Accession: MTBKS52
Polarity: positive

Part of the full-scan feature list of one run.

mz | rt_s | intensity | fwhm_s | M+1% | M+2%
463.090 | 283 | 8.1e2 | 3 | 27 | -
449.075 | 284 | 7.7e2 | 3 | 24 | -
831.156 | 284 | 9.4e1 | 3 | - | -
655.135 | 285 | 1.7e2 | 3 | - | -
479.088 | 286 | 1.2e2 | 3 | 25 | -
147.044 | 290 | 1.6e2 | 3 | - | -
802.155 | 291 | 5.5e3 | 3 | 34 | -
741.135 | 292 | 6.8e3 | 3 | 36 | 12
493.096 | 292 | 1.3e3 | 3 | 28 | 6
331.059 | 292 | 1.1e3 | 3 | 26 | -
1542.265 | 292 | 1.0e2 | 3 | - | -
771.116 | 293 | 1.1e4 | 2 | - | -
772.145 | 293 | 6.9e3 | 4 | 32 | 8
825.056 | 293 | 1.2e2 | 2 | 40 | -
793.126 | 293 | 8.9e1 | 4 | - | -
824.055 | 293 | 9.0e1 | 3 | - | -
385.107 | 294 | 1.9e2 | 3 | - | -
655.131 | 295 | 1.3e3 | 3 | 34 | 10
347.060 | 295 | 3.7e2 | 3 | - | -
509.093 | 295 | 2.3e2 | 3 | 30 | -
851.182 | 295 | 9.0e1 | 3 | - | -
301.061 | 296 | 1.1e2 | 3 | - | -
515.115 | 297 | 6.8e2 | 4 | 31 | 7
677.147 | 297 | 1.2e2 | 3 | - | -
207.059 | 297 | 1.2e2 | 3 | 12 | -
567.127 | 298 | 1.3e2 | 3 | - | -
182.188 | 299 | 1.0e2 | 3 | - | -
671.135 | 299 | 3.6e2 | 3 | 28 | 14
347.056 | 300 | 2.1e2 | 4 | - | -
594.223 | 302 | 9.7e1 | 14 | - | -
639.136 | 302 | 3.2e3 | 3 | 35 | 11
655.131 | 303 | 2.6e2 | 3 | 35 | -
347.056 | 305 | 3.1e2 | 4 | - | -
509.092 | 305 | 2.4e2 | 3 | 21 | -
577.108 | 306 | 1.3e3 | 3 | 30 | 10
625.127 | 307 | 8.6e2 | 3 | - | -
447.157 | 307 | 1.3e2 | 3 | - | -
741.138 | 307 | 1.2e3 | 3 | 38 | 13
801.149 | 309 | 4.3e2 | 3 | - | -
771.144 | 310 | 1.2e3 | 3 | 43 | 13
639.136 | 310 | 1.5e2 | 4 | - | -
357.110 | 313 | 1.0e2 | 2 | - | -
859.114 | 316 | 9.0e2 | 3 | 42 | -
985.171 | 318 | 3.4e3 | 3 | 46 | 15
494.089 | 318 | 2.7e3 | 4 | - | -
495.105 | 318 | 9.4e2 | 3 | 17 | -
331.065 | 318 | 1.8e2 | 4 | - | -
1038.067 | 318 | 1.4e2 | 4 | 84 | -
492.089 | 318 | 1.9e2 | 5 | - | -
522.208 | 319 | 1.2e2 | 5 | - | -
588.037 | 319 | 8.8e1 | 5 | - | -
829.109 | 319 | 1.0e2 | 5 | - | -
955.165 | 319 | 9.7e1 | 3 | - | -
214.173 | 320 | 3.3e2 | 3 | 19 | -
507.075 | 320 | 2.6e2 | 4 | - | -
463.091 | 320 | 6.7e2 | 4 | 26 | -
507.081 | 320 | 2.7e2 | 4 | - | -
195.131 | 321 | 9.5e1 | 3 | - | -
659.142 | 328 | 3.4e2 | 2 | 34 | -
491.086 | 328 | 1.4e2 | 3 | - | -
283.141 | 328 | 9.0e1 | 3 | - | -
744.149 | 330 | 1.5e2 | 3 | - | -
831.158 | 330 | 1.1e3 | 3 | 38 | -
493.094 | 331 | 1.6e3 | 3 | 29 | -
331.064 | 331 | 1.9e2 | 3 | - | -
745.135 | 331 | 3.2e2 | 3 | 37 | 14
719.154 | 332 | 2.1e3 | 3 | 39 | 13
515.114 | 332 | 6.5e2 | 3 | 35 | -
754.182 | 332 | 2.8e2 | 4 | 40 | 19
671.138 | 332 | 1.0e2 | 3 | 42 | -
689.147 | 332 | 1.8e3 | 3 | 35 | 9
759.142 | 332 | 1.9e2 | 3 | 36 | -
671.147 | 332 | 1.0e2 | 5 | - | -
801.156 | 334 | 1.6e2 | 4 | - | -
557.124 | 334 | 1.1e2 | 4 | - | -
659.141 | 338 | 6.0e2 | 3 | 35 | 11
468.200 | 338 | 1.4e2 | 4 | - | -
719.154 | 338 | 3.1e2 | 3 | 41 | -
599.257 | 339 | 1.7e2 | 3 | 29 | -
803.172 | 340 | 2.0e2 | 4 | - | -
771.175 | 340 | 9.4e1 | 3 | - | -
801.150 | 340 | 1.1e3 | 4 | 42 | -
567.127 | 341 | 2.7e2 | 3 | 31 | -
689.146 | 343 | 2.0e3 | 3 | 37 | 11
773.191 | 343 | 1.1e2 | 3 | - | -
771.146 | 345 | 2.1e2 | 4 | 45 | -
411.009 | 347 | 7.8e2 | 3 | 23 | 11
331.063 | 347 | 1.4e2 | 3 | 18 | -
579.087 | 349 | 4.1e2 | 4 | 32 | 11
557.120 | 350 | 7.7e2 | 3 | 32 | 10
329.967 | 354 | 9.2e1 | 3 | - | -
1705.056 | 357 | 2.7e2 | 3 | - | -
1704.788 | 357 | 1.9e2 | 4 | - | -
687.127 | 359 | 1.1e2 | 3 | - | -
211.126 | 360 | 1.1e2 | 4 | - | -
631.115 | 362 | 1.5e2 | 3 | - | -
699.133 | 363 | 5.6e2 | 3 | 38 | -
469.076 | 363 | 1.7e2 | 3 | - | -
775.135 | 364 | 1.3e2 | 3 | - | -
659.144 | 365 | 3.0e2 | 4 | 37 | 12
671.141 | 367 | 1.2e2 | 4 | 39 | -
689.149 | 368 | 4.1e2 | 6 | 40 | 11
629.087 | 368 | 9.8e1 | 4 | - | -
557.122 | 374 | 1.9e2 | 4 | 36 | -
659.147 | 374 | 1.3e2 | 3 | - | -
509.107 | 377 | 9.4e1 | 3 | - | -
689.150 | 377 | 3.2e2 | 3 | 41 | -
430.099 | 379 | 2.1e2 | 2 | - | -
399.174 | 379 | 2.1e2 | 3 | - | -
179.140 | 379 | 1.6e2 | 3 | - | -
481.284 | 380 | 1.6e2 | 3 | - | -
301.236 | 380 | 1.0e2 | 4 | - | -
613.116 | 380 | 9.0e1 | 4 | 39 | -
669.126 | 381 | 2.2e2 | 3 | 35 | -
761.162 | 384 | 5.4e3 | 3 | 38 | 12
557.119 | 384 | 2.3e3 | 3 | 34 | 9
796.194 | 384 | 1.1e3 | 3 | 38 | 14
801.154 | 384 | 5.6e2 | 4 | 39 | -
1579.293 | 384 | 2.3e2 | 2 | 76 | -
873.098 | 384 | 2.2e2 | 4 | 44 | -
824.218 | 384 | 1.8e2 | 4 | - | -
806.121 | 384 | 1.1e2 | 3 | 62 | -
817.126 | 384 | 9.0e1 | 4 | - | -
801.147 | 385 | 5.3e2 | 4 | 42 | 18
547.248 | 385 | 1.5e2 | 4 | 40 | -
1574.343 | 385 | 1.5e2 | 3 | - | -
729.140 | 388 | 1.9e2 | 3 | - | -
419.072 | 388 | 1.6e2 | 3 | - | -
549.265 | 397 | 1.8e2 | 3 | - | -
315.214 | 397 | 1.3e2 | 3 | - | -
599.259 | 420 | 2.7e2 | 3 | - | -
557.121 | 420 | 9.3e1 | 4 | 30 | -
497.110 | 421 | 2.3e2 | 5 | - | -
714.004 | 424 | 1.4e2 | 3 | - | -
332.067 | 425 | 4.4e2 | 3 | 23 | -
527.113 | 426 | 9.0e2 | 3 | 34 | -
293.194 | 429 | 8.2e2 | 3 | - | -
364.112 | 429 | 2.0e2 | 4 | 35 | -
294.201 | 429 | 1.9e2 | 3 | 14 | -
505.318 | 429 | 1.4e2 | 3 | 44 | -
149.130 | 429 | 1.2e2 | 3 | - | -
710.307 | 430 | 1.1e3 | 3 | - | -
275.181 | 430 | 1.1e3 | 2 | - | -
711.313 | 430 | 8.9e2 | 3 | 35 | 50
351.191 | 430 | 8.9e2 | 3 | - | -
276.191 | 430 | 3.6e2 | 3 | - | -
195.131 | 430 | 3.5e2 | 3 | 15 | -
681.363 | 430 | 2.6e2 | 3 | - | -
352.199 | 430 | 2.3e2 | 5 | - | -
679.384 | 430 | 2.0e2 | 3 | - | -
715.310 | 430 | 1.8e2 | 2 | - | -
383.130 | 430 | 1.6e2 | 3 | - | -
149.133 | 430 | 1.4e2 | 4 | - | -
213.145 | 430 | 1.0e2 | 2 | - | -
257.179 | 430 | 1.0e2 | 3 | - | -
603.378 | 430 | 1.0e2 | 3 | - | -
367.166 | 430 | 9.9e1 | 3 | - | -
385.131 | 430 | 9.7e1 | 3 | 20 | -
682.357 | 430 | 9.5e1 | 2 | - | -
497.105 | 432 | 1.8e2 | 5 | 36 | -
527.116 | 438 | 5.7e2 | 4 | 30 | -
147.117 | 451 | 1.5e2 | 3 | - | -
510.152 | 451 | 1.2e2 | 3 | - | -
323.065 | 451 | 9.6e1 | 3 | - | -
165.125 | 452 | 2.0e2 | 4 | 14 | -
714.337 | 455 | 1.2e3 | 3 | - | -
295.209 | 455 | 8.3e2 | 4 | - | -
277.201 | 455 | 5.9e2 | 4 | 24 | -
685.389 | 455 | 2.9e2 | 3 | - | -
719.345 | 455 | 2.0e2 | 3 | - | -
353.206 | 456 | 9.4e2 | 4 | 24 | -
715.342 | 456 | 9.3e2 | 3 | 37 | 49
195.130 | 456 | 5.3e2 | 4 | - | -
507.328 | 456 | 2.2e2 | 3 | 29 | -
683.411 | 456 | 2.2e2 | 3 | 38 | -
149.131 | 456 | 2.0e2 | 5 | - | -
489.322 | 456 | 1.2e2 | 2 | - | -
266.049 | 456 | 1.1e2 | 5 | - | -
159.116 | 456 | 9.9e1 | 3 | - | -
296.216 | 456 | 2.1e2 | 4 | - | -
213.143 | 456 | 1.6e2 | 3 | - | -
385.145 | 456 | 1.4e2 | 5 | - | -
307.075 | 456 | 1.1e2 | 4 | - | -
177.125 | 456 | 9.9e1 | 4 | - | -
366.126 | 456 | 9.9e1 | 5 | - | -
387.142 | 456 | 9.5e1 | 5 | - | -
482.193 | 462 | 1.3e3 | 4 | - | -
179.130 | 462 | 8.8e2 | 3 | - | -
483.199 | 462 | 7.7e2 | 3 | 29 | -
161.124 | 462 | 7.4e2 | 4 | - | -
197.146 | 462 | 4.2e2 | 4 | 19 | -
485.206 | 462 | 3.5e2 | 3 | 28 | 38
453.245 | 462 | 3.5e2 | 3 | 22 | 6
180.142 | 462 | 2.6e2 | 5 | - | -
271.074 | 462 | 1.7e2 | 5 | - | -
162.134 | 462 | 1.7e2 | 4 | - | -
237.137 | 462 | 1.5e2 | 4 | - | -
119.087 | 462 | 1.3e2 | 4 | - | -
279.078 | 462 | 1.2e2 | 6 | 22 | -
133.102 | 462 | 1.1e2 | 4 | - | -
480.201 | 462 | 1.0e2 | 4 | - | -
750.245 | 462 | 9.3e1 | 4 | - | -
135.116 | 462 | 9.2e1 | 4 | - | -
452.193 | 462 | 9.0e1 | 4 | - | -
749.238 | 462 | 8.9e1 | 4 | - | -
269.071 | 462 | 2.4e2 | 5 | - | -
137.133 | 462 | 1.2e2 | 4 | 15 | -
238.058 | 463 | 1.5e2 | 6 | - | -
279.080 | 463 | 1.4e2 | 5 | - | -
639.196 | 476 | 1.6e2 | 5 | 35 | 29
257.215 | 476 | 1.4e2 | 6 | - | -
283.229 | 476 | 1.2e2 | 5 | - | -
549.262 | 477 | 1.0e3 | 5 | 35 | 8
567.271 | 477 | 4.9e2 | 5 | 37 | 9
301.238 | 477 | 2.7e2 | 5 | 25 | -
607.261 | 477 | 2.6e2 | 3 | 36 | -
531.255 | 477 | 2.1e2 | 4 | 45 | -
547.244 | 477 | 9.7e1 | 3 | - | -
513.246 | 477 | 8.9e1 | 4 | 37 | -
158.961 | 492 | 1.3e2 | 156 | - | -
404.184 | 546 | 2.1e2 | 6 | - | -
418.196 | 546 | 1.6e2 | 8 | - | -
387.151 | 546 | 1.2e3 | 6 | 31 | 7
121.067 | 546 | 1.2e2 | 7 | 10 | -
790.319 | 546 | 9.9e1 | 6 | - | -
474.214 | 547 | 1.2e2 | 2 | - | -
404.179 | 547 | 2.0e2 | 4 | - | -
105.074 | 547 | 1.8e2 | 6 | 12 | -
795.268 | 547 | 1.2e2 | 6 | 55 | -
409.136 | 548 | 2.9e2 | 6 | 29 | -
466.191 | 548 | 9.5e1 | 6 | - | -
432.208 | 548 | 3.3e2 | 9 | 30 | -
790.306 | 548 | 1.1e2 | 5 | - | -
183.076 | 594 | 9.8e1 | 6 | - | -
460.235 | 605 | 1.4e2 | 3 | 30 | -
337.217 | 611 | 1.8e2 | 8 | 30 | -
360.292 | 613 | 8.8e1 | 11 | - | -
337.220 | 617 | 1.4e2 | 5 | - | -
335.243 | 619 | 1.3e2 | 7 | - | -
353.248 | 620 | 6.6e2 | 6 | 27 | 7
699.297 | 620 | 6.2e2 | 6 | 37 | 21
694.344 | 620 | 3.6e2 | 6 | 38 | -
659.311 | 620 | 2.7e2 | 6 | 41 | 13
367.125 | 620 | 1.4e2 | 6 | 38 | -
261.213 | 620 | 1.1e2 | 7 | - | -
705.271 | 620 | 1.1e2 | 4 | 69 | -
497.277 | 621 | 2.8e2 | 6 | 32 | 7
730.231 | 621 | 2.0e2 | 8 | 64 | 25
261.210 | 621 | 1.2e2 | 5 | - | -
677.321 | 621 | 9.8e1 | 6 | 38 | -
404.310 | 623 | 1.6e2 | 7 | - | -
390.297 | 624 | 1.3e2 | 12 | 26 | -
381.241 | 624 | 1.9e2 | 12 | - | -
404.316 | 624 | 1.4e2 | 11 | - | -
476.242 | 627 | 7.5e2 | 6 | 31 | -
335.236 | 628 | 1.1e2 | 3 | - | -
518.280 | 630 | 2.6e3 | 7 | 34 | -
492.241 | 630 | 1.2e2 | 7 | - | -
520.248 | 631 | 5.0e2 | 7 | - | -
521.244 | 631 | 1.0e2 | 8 | - | -
694.346 | 635 | 2.8e2 | 7 | 37 | -
730.225 | 635 | 1.8e2 | 7 | - | -
354.257 | 636 | 1.4e2 | 4 | - | -
699.296 | 636 | 5.6e2 | 6 | 38 | 19
353.247 | 636 | 5.2e2 | 7 | - | -
261.213 | 637 | 1.1e2 | 6 | 19 | -
731.229 | 637 | 1.1e2 | 8 | - | -
293.196 | 637 | 9.5e1 | 6 | - | -
335.238 | 638 | 2.1e2 | 5 | - | -
476.243 | 641 | 7.1e2 | 7 | 28 | 6
518.283 | 644 | 1.5e3 | 7 | 33 | -
520.233 | 649 | 1.0e2 | 5 | - | -
277.201 | 661 | 6.6e2 | 9 | - | -
278.209 | 661 | 1.6e2 | 10 | - | -
505.220 | 668 | 2.8e2 | 8 | 26 | -
469.199 | 668 | 1.1e2 | 5 | 42 | -
487.210 | 668 | 2.3e2 | 9 | 25 | -
333.221 | 669 | 9.8e2 | 10 | 28 | -
1009.407 | 669 | 1.4e2 | 5 | 57 | 20
527.198 | 669 | 2.3e2 | 10 | - | -
469.204 | 669 | 1.0e2 | 3 | 46 | -
982.454 | 671 | 1.4e2 | 4 | 61 | 20
478.254 | 672 | 1.6e3 | 9 | 30 | 8
337.255 | 672 | 1.4e2 | 11 | - | -
520.293 | 675 | 3.7e3 | 10 | 40 | -
542.281 | 675 | 1.6e2 | 8 | 38 | -
452.211 | 678 | 1.1e2 | 8 | - | -
579.238 | 678 | 4.6e2 | 11 | - | -
635.154 | 679 | 1.1e2 | 10 | 35 | -
633.148 | 679 | 1.0e2 | 8 | - | -
353.248 | 680 | 3.3e2 | 10 | - | -
561.228 | 680 | 1.1e2 | 10 | 43 | -
580.238 | 680 | 1.5e2 | 7 | 49 | -
261.214 | 681 | 8.9e1 | 8 | - | -
523.246 | 681 | 1.8e2 | 8 | - | -
497.275 | 681 | 1.3e2 | 9 | - | -
354.250 | 683 | 1.0e2 | 8 | - | -
537.263 | 685 | 3.1e2 | 10 | 36 | -
478.254 | 686 | 1.6e3 | 10 | 29 | -
333.224 | 688 | 2.4e2 | 10 | 24 | -
527.202 | 688 | 1.3e2 | 11 | 28 | -
488.215 | 689 | 1.1e2 | 11 | - | -
520.294 | 690 | 3.1e3 | 11 | 37 | -
542.281 | 690 | 1.2e2 | 8 | 40 | -
982.449 | 690 | 9.9e1 | 10 | 52 | 69
487.211 | 691 | 4.0e2 | 11 | - | -
469.202 | 691 | 2.1e2 | 11 | 31 | -
335.239 | 692 | 4.6e2 | 12 | 27 | -
507.236 | 692 | 1.3e2 | 10 | - | -
542.273 | 693 | 1.0e2 | 4 | - | -
537.261 | 694 | 5.7e2 | 11 | 35 | -
1051.516 | 694 | 2.3e2 | 6 | 61 | -
1056.528 | 694 | 1.2e2 | 7 | - | -
532.310 | 694 | 1.6e2 | 10 | 36 | -
261.211 | 695 | 1.5e2 | 11 | - | -
560.338 | 695 | 1.1e2 | 11 | - | -
546.322 | 695 | 1.1e2 | 7 | - | -
353.247 | 696 | 6.1e2 | 10 | - | -
579.240 | 698 | 2.0e2 | 11 | 32 | -
354.251 | 699 | 1.7e2 | 9 | - | -
597.259 | 702 | 1.4e2 | 11 | - | -
337.255 | 703 | 2.1e2 | 12 | - | -
279.219 | 704 | 2.6e2 | 11 | - | -
522.244 | 708 | 1.9e2 | 11 | 31 | -
496.305 | 710 | 1.5e2 | 11 | 38 | -
433.208 | 716 | 1.3e2 | 13 | - | -
335.241 | 717 | 2.5e2 | 14 | 29 | -
455.264 | 725 | 1.4e2 | 11 | - | -
454.261 | 727 | 5.2e2 | 11 | - | -
496.300 | 729 | 1.6e3 | 11 | 29 | 7
522.316 | 732 | 4.7e2 | 12 | 34 | 11
579.248 | 732 | 9.1e1 | 9 | - | -
579.242 | 734 | 8.8e1 | 6 | - | -
523.321 | 749 | 1.1e2 | 5 | - | -
522.316 | 751 | 3.7e2 | 12 | 31 | -
337.254 | 777 | 4.2e2 | 15 | - | -
509.251 | 777 | 1.1e2 | 16 | - | -
531.229 | 778 | 9.3e1 | 14 | - | -
531.364 | 784 | 1.9e2 | 13 | - | -
895.418 | 784 | 1.8e2 | 12 | 51 | -
711.409 | 784 | 1.3e2 | 11 | 40 | 18
465.183 | 784 | 1.1e2 | 8 | 41 | -
873.444 | 784 | 9.4e1 | 12 | - | -
417.214 | 795 | 1.7e2 | 15 | - | -
435.224 | 795 | 1.1e2 | 13 | - | -
338.261 | 795 | 1.1e2 | 16 | - | -
457.202 | 796 | 1.2e2 | 14 | - | -
336.307 | 804 | 8.7e1 | 4 | - | -
336.310 | 809 | 1.1e2 | 13 | - | -
290.596 | 811 | 9.7e1 | 18 | - | -
270.086 | 812 | 1.3e2 | 6 | 29 | -
947.440 | 812 | 9.5e1 | 8 | - | -
965.446 | 812 | 6.6e2 | 12 | 49 | 17
447.219 | 812 | 5.8e2 | 17 | 26 | -
337.257 | 812 | 1.0e2 | 15 | - | -
465.227 | 813 | 7.0e2 | 18 | - | -
505.215 | 813 | 5.6e2 | 18 | 29 | -
312.245 | 813 | 4.5e2 | 19 | 17 | -
483.237 | 813 | 3.0e2 | 18 | - | -
539.150 | 813 | 2.6e2 | 22 | 37 | -
1021.362 | 813 | 1.4e2 | 14 | - | -
511.186 | 813 | 1.2e2 | 10 | - | -
311.236 | 813 | 1.5e3 | 20 | - | -
987.425 | 813 | 1.9e2 | 14 | 54 | 20
711.146 | 814 | 9.5e1 | 12 | 47 | -
466.231 | 814 | 2.0e2 | 11 | - | -
302.963 | 814 | 1.3e2 | 21 | - | -
541.145 | 815 | 1.2e2 | 22 | - | -
336.308 | 822 | 1.8e2 | 11 | - | -
524.335 | 828 | 1.2e2 | 9 | - | -
352.301 | 846 | 2.4e2 | 8 | - | -
335.134 | 847 | 2.8e2 | 9 | - | -
337.129 | 847 | 1.3e2 | 9 | - | -
279.216 | 848 | 7.6e2 | 9 | - | -
280.223 | 848 | 1.9e2 | 7 | - | -
374.283 | 848 | 1.3e2 | 7 | 27 | -
733.386 | 852 | 5.5e2 | 9 | - | -
497.275 | 852 | 9.2e1 | 8 | 34 | -
384.168 | 854 | 1.2e2 | 9 | 44 | -
728.432 | 854 | 9.5e1 | 6 | - | -
711.407 | 854 | 2.6e2 | 9 | 45 | -
531.364 | 855 | 4.5e2 | 9 | 40 | -
734.392 | 855 | 2.5e2 | 9 | - | -
549.373 | 855 | 2.0e2 | 8 | 41 | -
633.364 | 857 | 1.1e2 | 9 | 45 | -
448.224 | 867 | 2.4e2 | 29 | - | -
270.084 | 868 | 1.7e2 | 30 | - | -
540.151 | 871 | 8.8e1 | 15 | - | -
465.227 | 873 | 8.3e2 | 29 | - | -
539.151 | 873 | 2.5e2 | 32 | - | -
311.242 | 874 | 2.7e2 | 17 | - | -
505.216 | 874 | 4.3e2 | 30 | - | -
466.232 | 875 | 2.4e2 | 29 | - | -
447.218 | 875 | 8.3e2 | 30 | - | -
483.236 | 875 | 9.4e1 | 20 | 28 | -
965.446 | 876 | 1.3e2 | 21 | 41 | -
506.219 | 876 | 1.2e2 | 24 | - | -
256.252 | 877 | 3.1e2 | 7 | 22 | -
467.239 | 878 | 1.0e2 | 16 | - | -
660.230 | 878 | 9.9e1 | 7 | - | -
